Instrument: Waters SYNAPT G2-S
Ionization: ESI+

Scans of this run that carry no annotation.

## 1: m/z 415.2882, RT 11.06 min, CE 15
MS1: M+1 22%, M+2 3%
<peaks>
223.165 : 6
254.246 : 6
291.125 : 6
299.096 : 5
327.201 : 6
413.181 : 6
415.288 : 1000
</peaks>

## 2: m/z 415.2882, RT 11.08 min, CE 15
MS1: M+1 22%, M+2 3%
<peaks>
65.032 : 8
133.097 : 5
167.076 : 5
191.164 : 10
247.236 : 6
251.042 : 5
254.018 : 8
257.118 : 11
277.031 : 9
289.129 : 12
291.133 : 8
294.895 : 5
307.106 : 6
313.032 : 9
316.661 : 10
325.984 : 7
334.045 : 8
343.095 : 6
344.057 : 5
356.212 : 13
364.690 : 6
375.164 : 11
378.173 : 9
380.320 : 10
383.245 : 6
408.936 : 7
415.288 : 1000
</peaks>

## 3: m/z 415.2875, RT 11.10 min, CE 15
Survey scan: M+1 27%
<peaks>
119.067 : 18
129.866 : 16
141.066 : 15
157.058 : 16
158.884 : 18
177.998 : 15
186.854 : 23
208.010 : 12
215.174 : 48
217.092 : 20
225.005 : 17
227.115 : 20
235.889 : 12
236.142 : 15
242.194 : 45
245.090 : 40
256.085 : 14
266.914 : 17
272.001 : 18
277.036 : 12
285.019 : 18
289.036 : 13
297.233 : 44
317.088 : 13
337.161 : 12
356.136 : 12
358.195 : 20
370.184 : 24
371.310 : 22
373.191 : 13
378.143 : 31
382.257 : 54
395.240 : 14
397.184 : 14
398.273 : 16
415.287 : 1000
</peaks>

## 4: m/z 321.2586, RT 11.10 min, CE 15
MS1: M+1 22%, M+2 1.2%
<peaks>
65.030 : 34
85.057 : 31
91.047 : 98
95.078 : 153
97.097 : 32
130.071 : 38
131.080 : 60
143.077 : 58
144.083 : 39
145.094 : 34
154.072 : 31
155.082 : 224
156.088 : 74
159.111 : 182
165.064 : 48
169.099 : 94
173.128 : 52
179.080 : 38
182.209 : 38
188.853 : 33
193.130 : 36
195.116 : 50
211.141 : 64
212.145 : 38
223.147 : 63
224.155 : 39
239.177 : 39
252.182 : 31
255.117 : 38
263.887 : 34
265.149 : 47
265.195 : 60
279.207 : 96
279.214 : 97
281.049 : 34
321.258 : 1000
</peaks>

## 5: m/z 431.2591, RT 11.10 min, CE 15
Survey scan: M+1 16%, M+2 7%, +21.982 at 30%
<peaks>
67.046 : 326
98.977 : 642
149.056 : 779
164.997 : 189
173.130 : 253
182.100 : 200
193.970 : 274
208.950 : 189
223.132 : 168
226.134 : 358
270.901 : 631
275.785 : 168
277.104 : 263
297.221 : 221
303.157 : 832
308.999 : 189
321.135 : 474
321.191 : 316
331.401 : 316
334.117 : 232
335.828 : 200
340.149 : 263
352.766 : 537
357.155 : 200
357.283 : 295
358.290 : 232
370.139 : 316
371.142 : 326
375.162 : 495
375.206 : 442
380.454 : 947
387.186 : 295
395.227 : 1000
397.239 : 179
401.745 : 211
415.146 : 211
</peaks>

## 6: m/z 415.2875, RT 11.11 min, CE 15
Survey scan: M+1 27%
<peaks>
95.078 : 30
106.029 : 81
115.884 : 22
119.081 : 42
147.113 : 34
170.986 : 33
175.000 : 50
217.031 : 62
248.045 : 30
263.075 : 40
266.025 : 47
266.164 : 30
290.288 : 34
295.198 : 30
298.310 : 81
319.156 : 81
323.277 : 33
333.797 : 112
337.132 : 67
346.283 : 30
375.407 : 58
415.287 : 1000
</peaks>

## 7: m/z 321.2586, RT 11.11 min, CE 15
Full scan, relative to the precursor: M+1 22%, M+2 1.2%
<peaks>
96.083 : 207
105.061 : 171
119.079 : 592
127.038 : 149
128.052 : 304
131.078 : 161
143.081 : 333
155.073 : 261
155.080 : 441
158.103 : 167
159.112 : 270
165.065 : 172
167.082 : 281
168.089 : 213
171.114 : 356
172.115 : 356
183.112 : 172
189.158 : 270
190.069 : 149
190.909 : 333
195.107 : 287
197.124 : 172
197.136 : 213
213.108 : 195
223.147 : 207
225.160 : 149
226.161 : 190
237.155 : 178
248.989 : 293
253.196 : 155
265.192 : 270
267.014 : 339
267.207 : 207
278.199 : 144
281.212 : 190
321.258 : 1000
</peaks>

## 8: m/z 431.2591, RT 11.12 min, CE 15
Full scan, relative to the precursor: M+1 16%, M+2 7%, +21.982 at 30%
<peaks>
93.065 : 667
102.085 : 288
126.979 : 515
134.998 : 500
137.116 : 485
140.866 : 268
142.070 : 409
142.087 : 348
192.973 : 667
210.948 : 227
215.147 : 258
246.993 : 242
269.171 : 303
277.804 : 651
289.148 : 530
299.146 : 439
316.093 : 242
347.113 : 333
347.157 : 348
349.144 : 500
356.159 : 227
358.290 : 470
362.306 : 364
371.147 : 258
373.081 : 803
375.120 : 227
386.206 : 227
388.232 : 288
392.137 : 212
393.300 : 1000
395.238 : 742
396.234 : 348
425.336 : 561
431.261 : 879
</peaks>

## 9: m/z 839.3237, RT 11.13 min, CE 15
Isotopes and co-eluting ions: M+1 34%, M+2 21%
<peaks>
312.364 : 6
326.169 : 9
341.991 : 6
454.754 : 6
455.434 : 10
495.667 : 8
539.568 : 9
546.868 : 6
559.975 : 7
567.277 : 6
580.214 : 7
597.835 : 8
616.502 : 13
618.619 : 7
626.008 : 7
636.747 : 10
659.526 : 7
673.184 : 6
687.128 : 6
702.224 : 14
713.046 : 7
720.096 : 8
739.760 : 7
741.813 : 8
753.794 : 7
765.443 : 6
767.298 : 25
778.449 : 6
781.751 : 8
798.388 : 9
799.641 : 6
806.178 : 6
808.595 : 14
814.969 : 7
826.922 : 8
839.322 : 1000
</peaks>

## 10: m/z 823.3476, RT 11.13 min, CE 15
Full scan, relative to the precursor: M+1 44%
<peaks>
113.052 : 8
395.229 : 6
408.153 : 10
465.193 : 6
514.705 : 8
515.806 : 8
537.225 : 5
581.588 : 6
583.527 : 7
609.429 : 6
620.011 : 5
639.245 : 8
679.284 : 8
679.298 : 29
680.294 : 12
680.311 : 11
681.280 : 6
681.324 : 5
688.393 : 6
711.280 : 7
740.087 : 6
745.215 : 6
751.323 : 141
751.351 : 5
752.326 : 65
752.994 : 13
753.316 : 10
778.531 : 12
792.292 : 8
802.117 : 6
816.342 : 8
823.348 : 1000
</peaks>

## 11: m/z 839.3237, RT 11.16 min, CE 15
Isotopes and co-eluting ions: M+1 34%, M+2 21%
<peaks>
113.054 : 11
219.087 : 5
227.200 : 7
245.131 : 7
359.168 : 6
474.317 : 7
528.728 : 9
543.342 : 8
601.908 : 6
630.478 : 5
631.221 : 7
659.419 : 6
705.045 : 6
717.812 : 10
760.716 : 6
762.605 : 6
775.311 : 8
776.544 : 5
788.175 : 5
793.390 : 7
839.321 : 1000
</peaks>

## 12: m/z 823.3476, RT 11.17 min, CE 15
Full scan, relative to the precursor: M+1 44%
<peaks>
113.052 : 28
135.074 : 9
236.978 : 6
509.142 : 8
573.805 : 7
587.185 : 7
593.710 : 8
619.513 : 7
639.245 : 7
639.263 : 11
664.960 : 6
679.299 : 64
680.288 : 17
711.287 : 17
711.302 : 7
714.146 : 6
751.321 : 190
751.356 : 12
752.319 : 47
752.334 : 23
753.332 : 35
799.784 : 7
812.198 : 12
816.889 : 7
823.347 : 1000
</peaks>

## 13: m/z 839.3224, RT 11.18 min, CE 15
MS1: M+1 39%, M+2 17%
<peaks>
151.025 : 7
231.806 : 7
327.833 : 9
405.910 : 7
485.882 : 7
517.103 : 7
531.644 : 11
592.402 : 7
601.404 : 6
602.718 : 8
632.957 : 7
653.185 : 13
653.286 : 6
666.147 : 8
669.368 : 5
679.802 : 11
703.525 : 8
726.070 : 7
729.269 : 5
730.332 : 9
731.896 : 8
743.242 : 6
761.678 : 7
765.139 : 6
766.987 : 5
770.102 : 7
795.211 : 6
830.803 : 6
833.867 : 10
833.954 : 6
839.323 : 1000
</peaks>

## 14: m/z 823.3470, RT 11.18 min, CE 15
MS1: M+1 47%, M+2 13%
<peaks>
113.053 : 28
173.090 : 11
437.169 : 7
442.137 : 11
514.303 : 13
528.828 : 8
552.890 : 6
553.840 : 7
554.961 : 6
569.318 : 6
570.600 : 6
594.245 : 9
618.285 : 8
639.266 : 8
652.136 : 6
677.665 : 6
679.283 : 13
679.299 : 37
680.303 : 27
681.295 : 6
689.571 : 6
705.419 : 6
709.921 : 7
711.290 : 10
712.289 : 18
713.303 : 7
750.963 : 7
751.300 : 24
751.324 : 135
752.328 : 74
754.330 : 8
786.341 : 6
791.207 : 6
805.527 : 9
814.508 : 11
823.347 : 1000
</peaks>

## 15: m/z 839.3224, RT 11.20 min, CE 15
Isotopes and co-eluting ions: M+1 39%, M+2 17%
<peaks>
252.120 : 12
255.281 : 8
306.096 : 7
336.730 : 8
337.310 : 5
510.438 : 11
515.388 : 23
569.871 : 5
619.078 : 5
648.790 : 5
650.028 : 8
662.075 : 12
690.439 : 5
703.755 : 8
708.325 : 5
734.240 : 10
751.314 : 5
752.039 : 6
756.810 : 6
766.869 : 21
776.505 : 10
814.009 : 7
823.667 : 16
836.132 : 5
837.448 : 8
839.322 : 1000
</peaks>

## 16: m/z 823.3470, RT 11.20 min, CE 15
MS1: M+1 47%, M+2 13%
<peaks>
101.018 : 13
113.054 : 45
115.047 : 14
135.075 : 17
245.966 : 8
362.985 : 9
415.155 : 14
440.472 : 9
521.233 : 14
523.509 : 13
593.256 : 11
607.766 : 14
608.953 : 14
613.715 : 15
638.595 : 10
639.255 : 14
640.262 : 10
640.275 : 10
641.265 : 10
647.739 : 13
679.278 : 16
679.297 : 55
680.295 : 15
680.306 : 25
711.274 : 15
711.296 : 16
712.299 : 10
724.608 : 11
735.107 : 10
740.047 : 13
751.322 : 207
752.324 : 103
753.331 : 14
791.713 : 11
794.588 : 9
823.345 : 1000
</peaks>

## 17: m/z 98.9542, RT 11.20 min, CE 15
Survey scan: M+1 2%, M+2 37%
<peaks>
92.985 : 1000
</peaks>

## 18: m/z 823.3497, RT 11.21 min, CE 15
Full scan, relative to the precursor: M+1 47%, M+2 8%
<peaks>
113.053 : 22
209.110 : 10
212.157 : 12
212.814 : 14
241.955 : 9
283.045 : 15
381.392 : 13
410.431 : 15
447.530 : 9
528.683 : 15
540.707 : 20
556.069 : 17
561.988 : 13
619.587 : 25
621.073 : 12
639.264 : 18
675.283 : 9
676.671 : 11
679.292 : 15
679.304 : 12
680.302 : 28
698.286 : 14
711.283 : 9
711.301 : 16
712.292 : 22
725.436 : 17
740.491 : 9
741.492 : 12
741.939 : 12
749.197 : 9
751.304 : 33
751.325 : 94
753.334 : 18
753.352 : 10
804.334 : 9
823.347 : 1000
</peaks>

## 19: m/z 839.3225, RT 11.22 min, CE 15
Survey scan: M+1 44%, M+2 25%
<peaks>
142.035 : 11
189.180 : 12
246.743 : 15
329.204 : 10
348.153 : 8
393.764 : 7
411.197 : 12
431.216 : 10
455.148 : 9
497.348 : 8
509.719 : 10
513.348 : 36
516.355 : 9
590.898 : 7
596.623 : 10
609.142 : 10
611.496 : 7
626.576 : 7
661.889 : 9
665.713 : 42
708.550 : 18
719.621 : 14
736.152 : 17
746.463 : 12
747.497 : 8
749.266 : 12
754.862 : 10
757.784 : 18
767.292 : 11
773.596 : 9
774.625 : 14
784.504 : 18
805.064 : 10
813.117 : 10
823.527 : 10
839.319 : 1000
</peaks>

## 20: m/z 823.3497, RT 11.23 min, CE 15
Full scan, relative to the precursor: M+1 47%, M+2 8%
<peaks>
73.020 : 12
111.038 : 16
309.837 : 29
417.248 : 21
418.941 : 10
441.742 : 29
446.024 : 16
516.452 : 12
522.237 : 12
532.800 : 21
568.354 : 13
586.071 : 22
587.990 : 10
613.032 : 19
639.251 : 26
639.267 : 24
645.460 : 25
660.397 : 10
668.954 : 11
679.296 : 31
680.301 : 22
686.983 : 10
690.316 : 13
690.381 : 42
711.292 : 60
712.926 : 23
722.617 : 24
737.135 : 18
751.320 : 146
752.314 : 14
753.328 : 23
756.340 : 23
793.615 : 16
805.499 : 14
819.738 : 11
823.347 : 1000
</peaks>

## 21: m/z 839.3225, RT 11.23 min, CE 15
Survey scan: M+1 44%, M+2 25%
<peaks>
301.179 : 16
415.196 : 22
442.091 : 17
447.078 : 7
499.569 : 9
549.665 : 28
580.895 : 7
587.136 : 20
589.898 : 24
611.884 : 10
644.577 : 10
645.012 : 7
710.509 : 18
714.921 : 8
735.942 : 14
745.488 : 9
747.718 : 8
767.684 : 22
773.176 : 15
774.668 : 22
783.388 : 8
821.630 : 23
824.362 : 16
825.338 : 13
836.872 : 16
839.324 : 1000
</peaks>

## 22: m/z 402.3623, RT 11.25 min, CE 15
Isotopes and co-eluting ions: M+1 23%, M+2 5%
<peaks>
283.262 : 1000
284.265 : 240
402.362 : 119
</peaks>

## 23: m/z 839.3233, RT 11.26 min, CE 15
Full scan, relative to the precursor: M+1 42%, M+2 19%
<peaks>
90.012 : 30
250.217 : 59
310.338 : 31
404.038 : 12
498.169 : 16
527.761 : 11
561.929 : 21
577.262 : 13
612.223 : 13
619.519 : 13
627.966 : 15
651.411 : 12
657.505 : 23
667.112 : 22
692.461 : 13
692.689 : 14
693.501 : 23
711.268 : 13
712.950 : 16
730.899 : 34
736.077 : 19
753.744 : 27
755.492 : 11
763.078 : 27
786.482 : 21
796.236 : 13
821.315 : 17
828.731 : 29
839.319 : 1000
</peaks>

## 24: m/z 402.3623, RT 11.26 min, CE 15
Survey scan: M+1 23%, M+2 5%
<peaks>
283.148 : 31
283.263 : 1000
284.266 : 234
402.362 : 105
</peaks>

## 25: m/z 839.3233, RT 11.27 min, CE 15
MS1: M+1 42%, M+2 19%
<peaks>
339.165 : 15
432.710 : 11
509.075 : 33
579.459 : 13
583.654 : 44
626.505 : 30
673.059 : 18
708.306 : 13
719.305 : 16
726.952 : 27
737.010 : 11
758.897 : 17
764.293 : 13
767.310 : 25
770.862 : 28
771.105 : 17
783.980 : 13
785.438 : 38
829.149 : 11
839.322 : 1000
</peaks>

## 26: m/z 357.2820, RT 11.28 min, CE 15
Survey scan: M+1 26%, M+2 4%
<peaks>
65.042 : 114
91.049 : 172
93.063 : 233
95.078 : 530
105.062 : 554
107.079 : 578
119.078 : 377
121.096 : 373
129.095 : 121
131.080 : 200
133.093 : 146
135.060 : 140
135.110 : 359
145.092 : 161
159.110 : 301
161.130 : 224
171.859 : 135
172.025 : 105
189.039 : 121
195.135 : 189
199.144 : 154
210.103 : 105
215.175 : 210
216.183 : 249
221.149 : 154
229.154 : 138
235.168 : 134
247.168 : 141
255.173 : 117
257.220 : 103
269.191 : 107
285.242 : 105
310.319 : 140
322.266 : 126
324.348 : 105
357.282 : 1000
</peaks>

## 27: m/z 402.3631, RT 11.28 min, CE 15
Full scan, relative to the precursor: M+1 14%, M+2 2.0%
<peaks>
283.262 : 1000
284.267 : 232
285.266 : 55
326.043 : 53
402.357 : 139
</peaks>

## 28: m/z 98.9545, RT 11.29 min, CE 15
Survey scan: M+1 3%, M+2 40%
<peaks>
78.458 : 1000
</peaks>

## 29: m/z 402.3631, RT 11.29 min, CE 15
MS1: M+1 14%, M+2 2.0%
<peaks>
283.263 : 1000
284.260 : 74
284.266 : 234
338.074 : 32
402.363 : 361
</peaks>

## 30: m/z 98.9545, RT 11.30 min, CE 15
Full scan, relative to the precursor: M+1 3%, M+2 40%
<peaks>
70.639 : 1000
</peaks>
